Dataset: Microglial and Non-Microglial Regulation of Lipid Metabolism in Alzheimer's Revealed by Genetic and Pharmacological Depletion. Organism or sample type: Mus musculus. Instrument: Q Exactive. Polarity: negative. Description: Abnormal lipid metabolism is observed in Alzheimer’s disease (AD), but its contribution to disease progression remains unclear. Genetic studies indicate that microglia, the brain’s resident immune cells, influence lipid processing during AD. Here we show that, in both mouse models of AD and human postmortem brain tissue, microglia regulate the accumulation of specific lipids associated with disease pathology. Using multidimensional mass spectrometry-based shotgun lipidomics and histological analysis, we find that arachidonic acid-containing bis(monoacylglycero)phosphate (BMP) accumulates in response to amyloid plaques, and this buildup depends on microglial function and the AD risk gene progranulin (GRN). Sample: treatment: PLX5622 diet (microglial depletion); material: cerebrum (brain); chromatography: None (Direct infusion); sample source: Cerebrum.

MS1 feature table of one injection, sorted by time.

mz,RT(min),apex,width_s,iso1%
956.920,3.31,5.6e3,7,-
623.006,3.31,4.9e3,3,-
790.973,3.31,4.7e3,4,-
806.930,3.31,4.5e3,8,-
756.934,3.32,8.1e3,14,-
613.081,3.32,8.1e3,10,-
580.961,3.32,8.0e3,6,-
652.966,3.32,7.9e3,7,-
654.961,3.32,7.5e3,19,-
585.051,3.32,7.1e3,8,-
928.925,3.32,6.2e3,4,-
727.947,3.32,5.4e3,11,-
808.946,3.32,5.2e3,6,-
656.941,3.32,5.0e3,4,-
726.960,3.32,4.4e3,7,-
706.939,3.33,6.3e3,5,-
736.985,3.33,5.1e3,6,-
752.959,3.34,5.8e3,11,-
617.355,3.34,5.7e3,7,-
899.206,3.34,4.7e3,4,-
862.605,3.35,9.8e3,11,-
692.958,3.35,7.8e3,5,-
643.111,3.35,7.6e3,19,-
782.949,3.35,7.3e3,17,-
761.993,3.35,6.7e3,3,-
697.408,3.35,6.7e3,6,-
741.166,3.35,6.1e3,4,-
868.560,3.36,1.1e4,9,-
721.281,3.36,8.1e3,8,-
766.435,3.36,6.6e3,12,-
845.644,3.36,6.3e3,7,-
792.528,3.36,6.1e3,6,-
798.442,3.36,6.1e3,3,-
661.544,3.37,8.2e3,28,-
842.525,3.37,7.7e3,6,-
979.513,3.37,7.4e3,3,-
631.505,3.37,7.1e3,26,-
705.103,3.37,6.6e3,28,-
812.540,3.37,6.6e3,6,-
827.516,3.38,1.6e4,2,-
